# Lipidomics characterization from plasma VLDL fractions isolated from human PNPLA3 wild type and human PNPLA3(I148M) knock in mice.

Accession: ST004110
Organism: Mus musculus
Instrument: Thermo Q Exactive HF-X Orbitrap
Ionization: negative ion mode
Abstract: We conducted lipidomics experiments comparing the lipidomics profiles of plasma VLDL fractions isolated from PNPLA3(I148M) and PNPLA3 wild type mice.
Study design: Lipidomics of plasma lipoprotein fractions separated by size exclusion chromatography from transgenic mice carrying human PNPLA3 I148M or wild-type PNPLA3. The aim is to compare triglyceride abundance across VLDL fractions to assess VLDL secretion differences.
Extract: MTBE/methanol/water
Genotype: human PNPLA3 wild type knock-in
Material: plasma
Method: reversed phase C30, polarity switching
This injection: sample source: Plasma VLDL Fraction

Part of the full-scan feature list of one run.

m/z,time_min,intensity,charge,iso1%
249.0415,27.24,1.5e5,-,-
224.9737,27.40,5.9e4,-,-
396.8917,27.42,4.7e4,-,-
258.9164,27.46,5.1e4,-,-
249.0496,27.49,2.1e5,-,-
217.8652,27.54,8.8e4,-,-
225.8972,27.55,1.8e5,-,-
352.8541,27.55,1.3e5,-,-
215.8683,27.55,1.1e5,-,-
245.9891,27.55,4.9e4,-,-
249.0096,27.65,6.4e4,-,-
446.9066,27.66,5.0e4,-,-
281.0837,27.68,4.8e4,-,-
224.9766,27.71,8.0e4,-,-
348.8573,27.71,5.1e4,-,-
248.7302,27.77,6.1e4,-,-
356.9141,27.81,5.0e4,-,-
248.9973,27.92,1.4e5,-,-
246.8527,27.92,8.2e4,-,-
232.9320,27.92,5.7e4,-,-
229.9976,27.92,5.3e4,-,-
248.9538,27.98,1.7e5,-,-
231.0483,27.99,4.7e4,-,-
312.0429,28.03,5.3e4,-,-
325.1845,28.04,1.7e5,-,-
273.0341,28.04,1.2e5,-,-
237.9306,28.04,1.0e5,-,-
259.9362,28.04,6.5e4,-,-
322.8869,28.04,6.4e4,-,-
371.1190,28.04,6.2e4,-,-
265.0715,28.04,5.7e4,-,-
304.9145,28.05,5.4e4,-,-
257.9394,28.07,2.1e5,-,-
303.9138,28.07,1.3e5,-,-
352.8540,28.07,1.3e5,-,-
227.8942,28.07,1.3e5,-,-
209.9266,28.07,1.2e5,-,-
247.9833,28.07,7.1e4,-,-
272.0506,28.07,6.1e4,-,-
210.8976,28.07,5.7e4,-,-
249.9637,28.07,5.2e4,-,-
212.9647,28.10,5.6e4,-,-
248.7302,28.12,5.0e4,-,-
343.9953,28.13,6.0e4,-,-
248.8282,28.18,4.8e4,-,-
356.9140,28.21,5.0e4,-,-
224.9796,28.24,8.1e4,-,-
242.1765,28.24,5.3e4,-,-
248.8960,28.25,1.4e5,-,-
248.9494,28.28,1.0e5,-,-
335.8918,28.28,5.4e4,-,-
248.9374,28.34,6.8e4,-,-
396.8916,28.34,5.4e4,-,-
481.9238,28.36,6.0e4,-,-
249.9638,28.36,4.9e4,-,-
356.9141,28.39,4.9e4,-,-
248.9063,28.42,1.4e5,-,-
328.9043,28.45,5.7e4,-,-
249.0510,28.48,9.8e4,-,-
248.9449,28.57,1.4e5,-,-
304.9146,28.58,4.8e4,-,-
249.0060,28.60,1.4e5,-,-
446.9064,28.60,5.7e4,-,-
215.8683,28.61,5.9e4,-,-
248.9973,28.63,1.4e5,-,-
356.9141,28.64,5.1e4,-,-
248.9538,28.66,2.0e5,-,-
248.8959,28.69,1.1e5,-,-
248.9494,28.70,1.2e5,-,-
249.1172,28.72,5.3e4,-,-
248.8503,28.73,8.0e4,-,-
394.8910,28.81,6.0e4,-,-
348.8573,28.84,5.4e4,-,-
248.8953,28.91,7.7e4,-,-
225.8971,28.93,4.9e4,-,-
